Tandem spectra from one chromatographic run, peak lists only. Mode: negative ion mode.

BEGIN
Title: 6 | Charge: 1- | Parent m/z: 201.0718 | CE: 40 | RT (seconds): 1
|m/z|Relative|
|---:|---:|
|99.926|100|
|116.929|28|
|80.569|9|
|48.278|8|
|48.249|8|
END

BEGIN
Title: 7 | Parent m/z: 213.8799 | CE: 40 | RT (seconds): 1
|m/z|Relative|
|---:|---:|
|202.079|100|
|177.903|60|
|203.083|13|
|119.925|7|
|159.893|7|
|61.989|5|
|202.103|4|
|213.881|3|
|202.054|3|
|99.926|3|
|66.978|2|
END

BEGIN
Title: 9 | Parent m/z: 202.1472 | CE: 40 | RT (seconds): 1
|m/z|Relative|
|---:|---:|
|90.830|100|
|135.652|99|
|67.854|92|
|158.567|91|
|52.440|90|
|152.989|83|
END

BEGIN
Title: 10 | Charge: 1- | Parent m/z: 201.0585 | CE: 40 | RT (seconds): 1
|m/z|Relative|
|---:|---:|
|99.926|100|
|116.929|12|
|110.064|9|
END

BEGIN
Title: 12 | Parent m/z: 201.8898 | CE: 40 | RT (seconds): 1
|m/z|Relative|
|---:|---:|
|116.929|100|
|61.988|12|
|99.926|6|
END

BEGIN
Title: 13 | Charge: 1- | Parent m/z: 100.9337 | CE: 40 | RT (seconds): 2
|m/z|Relative|
|---:|---:|
|84.939|100|
|59.014|93|
|44.998|58|
|60.583|50|
|44.812|50|
|53.449|49|
|44.732|48|
|55.392|46|
|53.769|45|
|42.322|43|
|55.396|42|
END

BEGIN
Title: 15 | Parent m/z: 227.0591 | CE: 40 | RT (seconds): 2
|m/z|Relative|
|---:|---:|
|202.079|100|
|203.082|16|
|61.989|4|
|202.103|4|
END

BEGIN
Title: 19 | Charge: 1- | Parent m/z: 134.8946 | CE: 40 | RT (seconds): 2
|m/z|Relative|
|---:|---:|
|61.988|100|
|100.926|58|
|55.423|34|
|85.641|31|
|45.077|29|
|46.266|27|
|52.252|27|
END

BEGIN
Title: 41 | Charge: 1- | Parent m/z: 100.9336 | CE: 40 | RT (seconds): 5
|m/z|Relative|
|---:|---:|
|59.014|100|
|44.998|70|
|84.939|67|
|80.887|51|
|47.048|44|
|87.049|42|
END

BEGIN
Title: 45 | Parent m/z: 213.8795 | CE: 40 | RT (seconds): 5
|m/z|Relative|
|---:|---:|
|202.079|100|
|177.903|73|
|203.083|14|
|119.924|9|
|61.988|8|
|159.893|6|
|103.850|4|
END

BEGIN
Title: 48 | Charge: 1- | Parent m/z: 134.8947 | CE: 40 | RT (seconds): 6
|m/z|Relative|
|---:|---:|
|61.988|100|
|100.927|32|
|87.025|23|
|98.023|22|
|127.127|21|
END

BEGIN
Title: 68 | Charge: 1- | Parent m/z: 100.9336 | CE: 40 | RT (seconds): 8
|m/z|Relative|
|---:|---:|
|59.014|100|
|84.938|79|
|44.998|45|
|84.931|43|
|65.973|33|
END

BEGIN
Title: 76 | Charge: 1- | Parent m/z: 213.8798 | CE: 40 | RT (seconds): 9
|m/z|Relative|
|---:|---:|
|177.903|100|
|202.079|89|
|203.083|13|
|61.988|8|
|119.924|4|
|213.881|3|
|182.987|3|
|93.007|3|
END

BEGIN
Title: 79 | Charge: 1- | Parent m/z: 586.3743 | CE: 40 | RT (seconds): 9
|m/z|Relative|
|---:|---:|
|586.374|100|
|473.241|11|
|416.171|9|
|571.351|9|
|202.079|2|
|244.158|2|
|313.112|2|
|229.135|2|
|66.010|1|
|474.249|1|
|63.962|1|
|213.091|1|
|328.136|1|
|361.115|1|
|245.166|1|
|301.126|1|
|401.148|1|
|65.958|1|
END

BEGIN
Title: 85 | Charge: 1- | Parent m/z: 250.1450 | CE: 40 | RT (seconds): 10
|m/z|Relative|
|---:|---:|
|202.079|100|
|250.145|91|
|203.082|18|
|227.048|16|
|199.873|3|
END

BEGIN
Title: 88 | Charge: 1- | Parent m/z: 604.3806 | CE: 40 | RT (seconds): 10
|m/z|Relative|
|---:|---:|
|604.380|100|
|492.255|95|
|491.250|40|
|460.284|25|
|245.164|24|
|459.278|15|
|202.079|13|
|474.245|13|
|244.158|11|
|246.169|10|
|66.010|10|
|475.250|7|
|417.174|7|
|133.066|6|
|401.197|6|
|568.394|6|
|490.246|4|
|435.184|4|
END

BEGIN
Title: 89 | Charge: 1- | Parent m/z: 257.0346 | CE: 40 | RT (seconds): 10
|m/z|Relative|
|---:|---:|
|202.079|100|
|79.957|60|
|203.082|19|
|257.036|10|
|83.050|4|
END

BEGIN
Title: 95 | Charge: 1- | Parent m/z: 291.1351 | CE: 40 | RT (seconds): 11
|m/z|Relative|
|---:|---:|
|202.079|100|
|291.135|95|
|79.957|30|
|205.026|20|
|203.083|9|
|121.102|8|
|247.171|5|
|100.934|4|
|185.118|4|
|190.003|4|
|125.097|3|
|203.046|3|
|61.988|3|
|256.983|3|
END

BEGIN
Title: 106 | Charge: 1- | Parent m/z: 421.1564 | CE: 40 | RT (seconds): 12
|m/z|Relative|
|---:|---:|
|202.079|100|
|61.988|42|
|80.965|21|
|203.083|16|
|421.156|10|
|227.051|10|
|141.031|3|
|321.042|3|
|80.917|3|
|383.826|2|
END

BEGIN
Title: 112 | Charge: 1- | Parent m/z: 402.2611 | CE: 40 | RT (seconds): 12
|m/z|Relative|
|---:|---:|
|61.988|100|
|202.079|36|
|203.082|5|
|255.129|3|
|227.056|3|
END

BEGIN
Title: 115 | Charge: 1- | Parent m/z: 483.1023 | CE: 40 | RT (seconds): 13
|m/z|Relative|
|---:|---:|
|78.919|100|
|202.079|96|
|61.988|28|
|203.083|17|
|124.925|15|
|96.960|12|
|227.063|7|
|327.217|7|
|173.119|5|
|171.103|4|
|139.113|3|
|60.896|3|
|116.929|3|
|100.934|2|
|96.967|2|
END

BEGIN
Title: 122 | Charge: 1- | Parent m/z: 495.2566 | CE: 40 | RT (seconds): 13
|m/z|Relative|
|---:|---:|
|202.079|100|
|459.280|62|
|61.988|38|
|245.166|19|
|203.083|14|
|244.159|6|
|270.161|5|
|57.976|4|
|116.929|3|
|240.253|3|
|96.062|3|
|92.910|3|
|295.048|3|
|72.014|3|
|459.351|2|
END

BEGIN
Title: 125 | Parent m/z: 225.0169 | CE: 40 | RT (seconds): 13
|m/z|Relative|
|---:|---:|
|202.079|100|
|181.160|27|
|203.082|18|
|181.124|7|
|181.067|5|
|178.835|4|
|80.116|3|
|126.905|3|
|94.938|3|
|88.960|3|
END

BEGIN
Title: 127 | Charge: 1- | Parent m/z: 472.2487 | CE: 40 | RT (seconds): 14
|m/z|Relative|
|---:|---:|
|61.988|100|
|202.079|67|
|203.084|12|
|227.055|7|
|202.103|3|
|158.084|3|
|56.958|2|
|100.934|2|
END

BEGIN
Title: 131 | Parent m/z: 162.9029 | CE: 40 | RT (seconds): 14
|m/z|Relative|
|---:|---:|
|118.993|100|
|162.903|3|
|61.989|3|
|116.921|2|
END

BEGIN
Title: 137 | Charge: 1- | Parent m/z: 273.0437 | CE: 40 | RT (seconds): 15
|m/z|Relative|
|---:|---:|
|100.934|100|
|202.079|43|
|203.084|8|
|117.056|8|
|191.075|7|
|115.921|4|
|173.119|4|
|187.098|3|
|116.929|3|
|80.917|3|
|273.044|3|
|59.014|3|
|101.061|2|
END

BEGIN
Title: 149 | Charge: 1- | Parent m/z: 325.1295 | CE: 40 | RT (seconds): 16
|m/z|Relative|
|---:|---:|
|202.079|100|
|203.082|19|
|325.127|11|
|82.954|11|
|183.012|10|
|61.988|9|
|237.925|4|
|257.121|4|
|242.091|3|
|233.279|3|
END

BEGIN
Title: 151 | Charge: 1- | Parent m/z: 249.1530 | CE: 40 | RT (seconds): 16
|m/z|Relative|
|---:|---:|
|114.949|100|
|202.079|64|
|61.988|50|
|158.939|49|
|249.153|36|
|204.932|29|
|84.939|28|
|86.954|28|
|70.959|26|
|202.929|24|
|130.944|18|
|100.934|16|
|79.957|14|
|203.083|12|
|99.926|11|
|128.928|9|
|83.931|6|
|160.942|6|
END

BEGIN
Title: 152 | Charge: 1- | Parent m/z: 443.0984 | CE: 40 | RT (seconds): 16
|m/z|Relative|
|---:|---:|
|202.079|100|
|61.988|20|
|203.083|15|
|82.954|4|
|239.978|4|
|255.938|4|
END

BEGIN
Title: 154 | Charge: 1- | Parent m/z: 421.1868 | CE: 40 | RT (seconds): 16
|m/z|Relative|
|---:|---:|
|202.079|100|
|203.083|20|
|61.988|13|
|227.044|9|
|227.074|5|
|71.025|4|
|168.952|3|
|199.822|3|
|259.131|3|
|78.037|3|
END

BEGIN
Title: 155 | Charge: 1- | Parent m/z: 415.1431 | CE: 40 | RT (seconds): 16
|m/z|Relative|
|---:|---:|
|202.079|100|
|203.083|16|
|61.989|8|
|309.970|3|
END

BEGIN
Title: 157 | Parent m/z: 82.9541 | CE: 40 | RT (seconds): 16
|m/z|Relative|
|---:|---:|
|82.954|100|
|43.168|3|
|66.045|3|
|71.795|2|
|52.853|2|
END

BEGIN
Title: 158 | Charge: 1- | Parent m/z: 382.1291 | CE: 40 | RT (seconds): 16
|m/z|Relative|
|---:|---:|
|202.079|100|
|61.988|38|
|203.082|16|
|297.140|5|
|96.960|4|
|202.103|3|
|358.136|3|
|213.955|3|
|175.104|3|
|249.973|2|
END

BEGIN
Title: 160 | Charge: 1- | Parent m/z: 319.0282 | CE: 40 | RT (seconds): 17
|m/z|Relative|
|---:|---:|
|202.079|100|
|112.985|20|
|203.083|14|
|68.996|11|
|61.989|11|
|227.055|8|
|168.989|7|
|118.993|5|
|95.862|3|
|262.135|3|
|161.961|3|
|51.971|3|
|52.068|3|
|151.890|3|
END

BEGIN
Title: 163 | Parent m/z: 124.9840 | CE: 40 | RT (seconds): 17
|m/z|Relative|
|---:|---:|
|61.988|100|
|96.960|4|
|81.035|3|
END

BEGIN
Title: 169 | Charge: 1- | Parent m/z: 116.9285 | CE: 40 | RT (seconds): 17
|m/z|Relative|
|---:|---:|
|91.296|100|
|76.357|87|
END

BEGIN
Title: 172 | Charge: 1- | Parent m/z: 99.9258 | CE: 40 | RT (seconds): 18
|m/z|Relative|
|---:|---:|
|99.926|100|
|43.619|1|
|75.980|1|
|61.908|1|
|42.583|1|
END

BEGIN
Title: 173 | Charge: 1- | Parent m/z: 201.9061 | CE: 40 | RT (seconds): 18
|m/z|Relative|
|---:|---:|
|116.928|100|
|99.926|6|
|61.988|5|
|201.906|3|
|56.046|2|
END

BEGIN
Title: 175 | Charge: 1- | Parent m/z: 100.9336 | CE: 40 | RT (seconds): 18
|m/z|Relative|
|---:|---:|
|59.014|100|
|74.133|38|
|48.424|36|
|46.895|35|
|46.980|30|
END

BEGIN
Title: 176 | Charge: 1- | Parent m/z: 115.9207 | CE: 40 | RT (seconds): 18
|m/z|Relative|
|---:|---:|
|115.921|100|
|99.926|13|
|72.017|7|
|89.014|5|
END

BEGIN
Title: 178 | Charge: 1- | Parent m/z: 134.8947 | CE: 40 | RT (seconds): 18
|m/z|Relative|
|---:|---:|
|61.988|100|
|100.926|71|
|67.238|28|
|108.814|27|
|93.068|26|
|129.800|24|
END

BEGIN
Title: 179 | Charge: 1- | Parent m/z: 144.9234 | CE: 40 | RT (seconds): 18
|m/z|Relative|
|---:|---:|
|61.988|100|
|102.932|15|
|100.934|3|
END

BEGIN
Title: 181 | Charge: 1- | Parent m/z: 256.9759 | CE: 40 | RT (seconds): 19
|m/z|Relative|
|---:|---:|
|202.079|100|
|116.929|57|
|256.975|30|
|203.082|14|
|227.053|10|
|100.934|9|
|114.934|7|
|168.996|4|
|150.986|3|
END

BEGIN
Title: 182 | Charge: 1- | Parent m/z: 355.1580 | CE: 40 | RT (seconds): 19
|m/z|Relative|
|---:|---:|
|202.079|100|
|355.158|98|
|116.929|88|
|100.934|30|
|84.939|25|
|203.083|16|
|99.926|13|
|61.988|9|
|311.169|8|
|319.167|5|
|339.082|4|
|297.977|4|
END

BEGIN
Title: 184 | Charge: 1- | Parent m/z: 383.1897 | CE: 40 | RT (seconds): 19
|m/z|Relative|
|---:|---:|
|383.190|100|
|202.079|84|
|116.929|67|
|100.934|19|
|84.939|17|
|203.081|14|
|99.926|12|
|61.988|10|
|227.059|5|
|339.201|4|
|325.185|4|
|331.239|3|
|369.819|3|
|62.001|2|
END

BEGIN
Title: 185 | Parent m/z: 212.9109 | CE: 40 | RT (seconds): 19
|m/z|Relative|
|---:|---:|
|202.079|100|
|118.924|57|
|212.911|26|
|203.082|17|
|145.051|15|
|100.934|14|
|168.989|11|
|101.061|5|
|197.992|5|
|112.985|4|
|133.027|3|
|95.053|3|
END

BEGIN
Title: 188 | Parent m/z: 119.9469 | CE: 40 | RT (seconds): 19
|m/z|Relative|
|---:|---:|
|61.988|100|
|119.947|13|
|93.021|11|
END

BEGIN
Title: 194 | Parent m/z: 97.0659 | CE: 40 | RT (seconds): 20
|m/z|Relative|
|---:|---:|
|97.066|100|
|75.916|16|
|42.913|14|
END

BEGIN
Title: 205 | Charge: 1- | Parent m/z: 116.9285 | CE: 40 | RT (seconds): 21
|m/z|Relative|
|---:|---:|
|97.812|100|
|83.646|97|
|101.757|93|
|108.560|90|
|54.634|84|
|45.989|83|
END

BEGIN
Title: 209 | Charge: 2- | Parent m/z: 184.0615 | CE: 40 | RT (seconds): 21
|m/z|Relative|
|---:|---:|
|202.079|100|
|203.083|12|
|61.988|12|
|184.062|7|
|68.996|4|
|124.040|4|
|163.427|3|
|66.080|3|
|90.213|3|
|54.643|3|
|65.182|3|
|106.964|3|
END

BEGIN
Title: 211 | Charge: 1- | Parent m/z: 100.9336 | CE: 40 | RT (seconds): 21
|m/z|Relative|
|---:|---:|
|73.030|100|
|59.014|49|
|61.024|20|
|41.995|18|
END

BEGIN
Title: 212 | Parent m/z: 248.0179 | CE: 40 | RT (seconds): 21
|m/z|Relative|
|---:|---:|
|61.988|100|
|202.079|72|
|146.966|23|
|91.055|12|
|203.083|11|
|114.949|9|
|201.900|6|
|163.041|5|
|158.940|4|
|202.103|3|
|101.982|3|
|77.974|3|
END

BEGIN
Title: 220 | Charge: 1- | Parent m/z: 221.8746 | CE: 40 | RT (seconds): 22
|m/z|Relative|
|---:|---:|
|178.059|100|
|159.887|91|
|61.988|88|
|134.069|66|
|202.079|48|
|133.066|16|
|221.874|13|
|177.055|11|
|108.053|9|
|203.082|9|
|107.051|5|
|99.926|5|
|132.053|4|
END

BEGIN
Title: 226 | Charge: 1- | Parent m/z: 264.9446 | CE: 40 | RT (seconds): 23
|m/z|Relative|
|---:|---:|
|116.929|100|
|202.079|42|
|203.083|6|
|227.057|6|
|61.988|4|
|264.945|4|
|129.936|3|
|96.960|3|
|85.947|3|
|99.926|3|
|173.928|2|
END

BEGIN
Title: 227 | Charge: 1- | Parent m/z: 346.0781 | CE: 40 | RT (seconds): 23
|m/z|Relative|
|---:|---:|
|61.988|100|
|202.079|44|
|203.083|10|
|253.990|8|
|186.906|2|
END

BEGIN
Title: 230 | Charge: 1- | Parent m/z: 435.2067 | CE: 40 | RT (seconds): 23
|m/z|Relative|
|---:|---:|
|61.988|100|
|202.079|34|
|203.082|5|
|193.090|3|
END

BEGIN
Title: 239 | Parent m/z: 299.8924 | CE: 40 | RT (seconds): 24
|m/z|Relative|
|---:|---:|
|161.914|100|
|202.079|89|
|115.921|40|
|203.083|13|
|207.908|9|
|61.988|9|
|112.985|4|
|202.103|3|
|126.950|3|
|86.086|3|
END

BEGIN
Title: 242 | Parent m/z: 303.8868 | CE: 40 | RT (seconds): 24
|m/z|Relative|
|---:|---:|
|61.988|100|
|202.079|2|
END

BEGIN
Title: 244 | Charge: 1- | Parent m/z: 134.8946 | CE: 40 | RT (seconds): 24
|m/z|Relative|
|---:|---:|
|100.926|100|
|106.437|30|
|67.050|30|
|128.147|28|
|65.430|28|
|58.792|27|
END

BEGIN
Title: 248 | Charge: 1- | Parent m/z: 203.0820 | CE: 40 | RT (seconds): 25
|m/z|Relative|
|---:|---:|
|114.949|100|
|70.960|39|
|86.954|22|
|158.939|21|
|203.082|19|
|130.945|13|
|68.944|12|
|61.988|7|
|117.929|7|
|83.931|6|
|99.926|6|
|56.949|4|
|112.955|4|
|100.934|4|
|193.933|4|
|46.989|4|
|100.880|3|
END

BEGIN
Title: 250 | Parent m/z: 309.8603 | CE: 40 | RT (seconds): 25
|m/z|Relative|
|---:|---:|
|202.079|100|
|246.865|57|
|200.872|48|
|218.882|20|
|61.988|16|
|203.083|11|
|227.053|6|
|202.103|4|
|123.853|3|
|211.257|3|
|50.980|3|
|60.073|3|
END

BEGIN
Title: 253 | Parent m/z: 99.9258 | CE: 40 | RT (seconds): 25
|m/z|Relative|
|---:|---:|
|99.926|100|
|72.993|3|
|48.757|2|
|68.095|2|
|62.268|2|
END

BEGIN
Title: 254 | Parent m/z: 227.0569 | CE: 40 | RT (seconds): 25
|m/z|Relative|
|---:|---:|
|61.988|100|
|202.079|91|
|203.083|12|
|99.926|7|
|227.056|7|
|135.919|6|
|165.917|5|
|150.964|5|
|105.845|4|
|156.058|3|
END

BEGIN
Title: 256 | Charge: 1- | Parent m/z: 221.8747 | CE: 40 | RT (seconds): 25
|m/z|Relative|
|---:|---:|
|61.988|100|
|202.079|85|
|93.034|13|
|203.083|9|
|178.834|8|
|104.928|6|
|202.057|2|
END

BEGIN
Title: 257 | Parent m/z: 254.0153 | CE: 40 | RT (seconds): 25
|m/z|Relative|
|---:|---:|
|61.988|100|
|202.079|52|
|191.056|16|
|203.082|8|
|161.914|5|
|115.921|3|
END

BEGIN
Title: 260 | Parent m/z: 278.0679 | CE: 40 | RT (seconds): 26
|m/z|Relative|
|---:|---:|
|193.090|100|
|202.079|92|
|61.988|64|
|278.069|25|
|79.957|23|
|203.082|13|
|193.067|4|
|193.113|3|
|61.073|3|
|147.102|3|
END

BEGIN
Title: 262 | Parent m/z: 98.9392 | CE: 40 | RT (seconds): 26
|m/z|Relative|
|---:|---:|
|98.939|100|
|97.931|6|
|98.907|3|
|98.963|2|
END

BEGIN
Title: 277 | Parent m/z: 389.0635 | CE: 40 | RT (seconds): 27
|m/z|Relative|
|---:|---:|
|61.988|100|
|202.079|92|
|146.966|81|
|295.109|69|
|313.120|27|
|280.086|26|
|327.136|26|
|357.109|24|
|203.083|17|
|339.099|17|
|371.125|14|
|220.061|11|
|267.114|10|
|251.120|10|
|279.080|9|
|253.100|7|
|202.054|7|
|345.145|6|
END

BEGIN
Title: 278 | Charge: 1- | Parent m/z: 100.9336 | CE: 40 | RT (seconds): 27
|m/z|Relative|
|---:|---:|
|59.014|100|
|65.309|37|
|45.232|35|
|94.146|35|
|66.108|32|
|77.398|32|
|52.768|32|
END

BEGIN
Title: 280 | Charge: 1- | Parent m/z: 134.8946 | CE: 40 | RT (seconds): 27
|m/z|Relative|
|---:|---:|
|100.926|100|
|66.835|32|
|47.501|30|
|106.340|30|
END

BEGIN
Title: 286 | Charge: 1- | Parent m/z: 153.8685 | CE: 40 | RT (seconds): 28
|m/z|Relative|
|---:|---:|
|153.869|100|
|148.997|3|
|104.732|3|
|45.795|3|
|94.868|3|
END

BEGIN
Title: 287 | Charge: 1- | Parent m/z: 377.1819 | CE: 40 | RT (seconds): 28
|m/z|Relative|
|---:|---:|
|202.079|100|
|203.083|19|
|61.989|8|
|202.103|5|
|239.106|4|
|114.115|3|
|154.069|3|
|134.895|3|
|93.115|3|
END

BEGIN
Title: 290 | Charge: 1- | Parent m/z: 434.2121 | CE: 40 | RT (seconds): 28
|m/z|Relative|
|---:|---:|
|61.988|100|
|202.079|84|
|203.083|13|
|146.967|11|
|388.206|7|
|434.210|4|
|339.982|3|
END

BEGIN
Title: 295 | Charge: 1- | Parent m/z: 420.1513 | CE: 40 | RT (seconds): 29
|m/z|Relative|
|---:|---:|
|61.988|100|
|202.079|63|
|203.083|10|
|227.048|3|
|100.934|2|
|59.898|2|
END

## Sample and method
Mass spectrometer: Thermo Orbitrap Exploris 240
Sample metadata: run type: pooled QC; material: Plant; chromatography: HILIC; Acquity BEH (50 mm length × 2.1 mm i.d. 1.7 µm particle size); tissue factor: Pooled Sample
Project: Untargeted analysis of Gastrolobium bilobum
